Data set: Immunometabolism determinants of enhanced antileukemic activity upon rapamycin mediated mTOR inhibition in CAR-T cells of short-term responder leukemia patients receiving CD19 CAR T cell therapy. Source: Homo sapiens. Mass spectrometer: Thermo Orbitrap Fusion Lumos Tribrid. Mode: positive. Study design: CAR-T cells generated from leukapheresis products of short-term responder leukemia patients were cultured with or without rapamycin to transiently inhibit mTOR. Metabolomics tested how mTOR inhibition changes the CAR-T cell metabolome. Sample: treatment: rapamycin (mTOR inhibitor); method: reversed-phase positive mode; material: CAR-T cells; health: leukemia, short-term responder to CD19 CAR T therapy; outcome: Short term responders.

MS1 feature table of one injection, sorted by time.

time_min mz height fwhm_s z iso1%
9.78 246.170 5.9e5 6 1 13
9.81 300.202 1.8e6 5 1 12
9.81 283.175 1.6e6 5 1 16
9.81 123.080 5.1e5 20 - -
9.82 305.157 3.6e5 6 1 21
9.83 138.091 9.6e5 7 - -
9.83 316.212 6.5e5 5 1 21
9.85 314.181 3.4e5 5 - -
9.89 113.964 1.8e6 12 - -
9.93 250.180 1.6e6 4 1 18
9.94 123.040 3.8e5 7 - -
9.96 111.020 4.3e5 16 - -
9.99 123.100 3.6e5 33 - -
9.99 349.183 2.9e5 6 - -
10.00 118.086 1.2e6 31 - -
10.00 327.201 1.2e6 4 1 15
10.00 457.265 3.5e5 5 1 19
10.01 125.060 3.1e5 12 - -
10.03 130.966 4.2e5 10 - -
10.04 123.080 5.9e5 13 - -
10.04 358.207 5.2e5 5 1 17
10.04 232.155 2.7e5 19 - -
10.05 180.066 1.6e6 4 1 11
10.05 125.060 6.4e5 4 1 6
10.05 115.075 4.4e5 3 - -
10.05 113.096 3.6e5 5 - -
10.05 209.079 3.1e5 22 - -
10.05 204.123 2.8e5 21 - -
10.09 372.186 6.9e5 4 1 14
10.10 248.222 4.7e5 4 1 15
10.11 115.075 1.1e6 5 1 6
10.11 128.951 8.2e5 9 - -
10.12 113.964 1.8e6 15 1 3
10.12 171.993 4.1e5 126 - -
10.12 123.040 3.6e5 15 - -
10.12 195.099 3.1e5 9 - -
10.13 448.275 2.9e5 6 - -
10.14 130.966 4.0e5 6 - -
10.15 371.227 7.3e5 5 1 16
10.16 102.034 3.2e5 18 - -
